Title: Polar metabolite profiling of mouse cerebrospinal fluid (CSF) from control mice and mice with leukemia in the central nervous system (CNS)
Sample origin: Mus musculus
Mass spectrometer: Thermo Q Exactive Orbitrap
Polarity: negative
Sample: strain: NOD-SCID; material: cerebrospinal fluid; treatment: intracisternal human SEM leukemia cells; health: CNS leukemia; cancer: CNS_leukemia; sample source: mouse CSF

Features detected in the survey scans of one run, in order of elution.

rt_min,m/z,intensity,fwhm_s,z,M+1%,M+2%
10.52,440.999,4.0e6,13,-,-,-
10.52,438.983,3.8e6,8,-,-,-
10.52,154.999,2.5e6,13,-,-,-
10.52,165.029,2.4e6,16,-,-,-
10.52,76.012,2.2e6,16,-,-,-
10.52,131.024,2.1e6,22,-,-,-
10.52,129.015,2.1e6,13,-,-,-
10.52,456.993,1.6e6,12,-,-,-
10.52,233.011,1.6e6,15,-,-,-
10.52,228.997,1.6e6,14,-,-,-
10.52,189.021,1.4e6,17,-,-,-
10.52,118.051,1.1e6,13,-,-,-
10.52,631.012,9.7e5,10,1,37,-
10.52,454.997,8.5e5,7,-,-,-
10.52,534.970,7.7e5,8,1,12,-
10.52,285.025,7.2e5,12,-,-,-
10.52,260.041,6.3e5,11,-,-,-
10.52,647.006,6.3e5,9,-,-,-
10.52,649.022,6.0e5,10,-,-,-
10.52,129.059,5.1e5,19,-,-,-
10.55,118.999,3.7e6,13,-,-,-
10.55,112.012,2.7e6,19,-,-,-
10.55,114.020,1.0e6,29,-,-,-
10.55,247.031,9.0e5,8,-,-,-
10.55,194.046,8.4e5,43,-,-,-
10.55,154.981,6.2e5,10,-,-,-
10.55,164.996,5.9e5,22,-,-,-
10.55,129.026,5.9e5,8,-,-,-
10.55,263.089,5.6e5,10,-,-,-
10.55,198.041,5.5e5,10,-,-,-
10.57,453.994,3.8e6,11,-,-,-
10.57,439.986,6.4e5,7,-,-,-
10.57,437.006,4.9e5,8,-,-,-
10.57,129.025,1.3e6,19,-,-,-
10.57,369.047,7.6e5,10,-,-,-
10.57,154.051,7.6e5,14,-,-,-
10.57,223.025,7.4e5,13,-,-,-
10.57,84.045,7.3e5,17,-,-,-
10.57,423.053,6.8e5,9,-,-,-
10.57,438.022,6.1e5,8,-,-,-
10.57,186.077,6.0e5,40,-,-,-
10.57,137.036,6.0e5,11,-,-,-
10.57,164.035,5.6e5,17,-,-,-
10.57,509.059,5.4e5,19,-,-,-
10.57,222.041,5.1e5,23,-,-,-
10.57,163.051,5.0e5,32,-,-,-
10.57,347.041,4.7e5,10,-,-,-
10.57,194.039,4.7e5,6,-,-,-
10.57,113.013,4.6e5,6,-,-,-
10.59,436.976,1.7e6,14,-,-,-
10.60,379.033,5.0e6,19,1,9,5
10.60,602.988,4.3e6,2,1,24,-
10.60,325.078,3.4e6,12,1,11,-
10.60,351.038,3.0e6,5,-,-,-
10.60,228.052,2.3e6,17,-,-,-
10.60,378.037,2.0e6,13,-,-,-
10.60,444.060,9.6e5,8,1,20,-
10.60,350.976,8.8e5,5,-,-,-
10.60,409.033,8.7e5,4,-,-,-
10.60,350.042,8.6e5,4,-,-,-
10.60,353.054,7.2e5,5,-,-,-
10.60,276.988,4.9e5,6,-,-,-
10.62,257.982,3.0e6,3,-,-,-
10.62,364.992,1.4e6,4,1,25,-
10.62,586.993,7.5e5,3,-,-,-
10.62,259.985,6.9e5,3,-,-,-
10.63,320.063,2.7e6,52,-,-,-
10.63,251.041,8.3e5,12,-,-,-
10.63,166.015,6.8e5,13,-,-,-
10.63,101.044,6.0e5,32,-,-,-
10.63,160.025,5.4e5,19,-,-,-
10.63,304.068,4.9e5,13,-,-,-
10.65,103.004,5.7e6,6,-,-,-
10.65,302.052,2.3e6,21,1,14,-
10.65,184.025,1.9e6,13,-,-,-
10.65,205.035,1.1e6,13,-,-,-
10.65,129.015,8.5e5,6,-,-,-
10.65,95.980,5.8e5,21,-,-,-
10.67,242.031,1.0e6,10,-,-,-
10.67,458.040,5.7e5,14,-,-,-
10.68,376.021,4.6e6,11,-,-,-
10.68,385.027,3.5e6,11,-,-,-
10.68,140.012,3.1e6,13,-,-,-
10.68,369.032,3.0e6,10,-,-,-
10.68,257.982,2.7e6,5,-,-,-
10.68,257.030,2.2e6,13,1,12,-
10.68,307.067,2.2e6,13,1,12,-
10.68,426.983,1.7e6,8,1,13,-
10.68,312.094,6.0e5,7,-,-,-
10.68,153.020,5.8e5,25,-,-,-
10.68,110.991,5.3e5,8,-,-,-
10.68,166.054,5.2e5,11,-,-,-
10.68,371.026,4.7e5,11,-,-,-
10.68,147.057,4.6e5,11,-,-,-
10.70,394.032,4.9e6,11,-,-,-
10.70,408.972,6.9e5,16,-,-,-
10.71,91.040,5.9e6,17,-,-,-
10.71,387.042,1.9e6,8,-,-,-
10.71,203.001,1.0e6,19,-,-,-
10.71,410.988,9.1e5,10,-,-,-
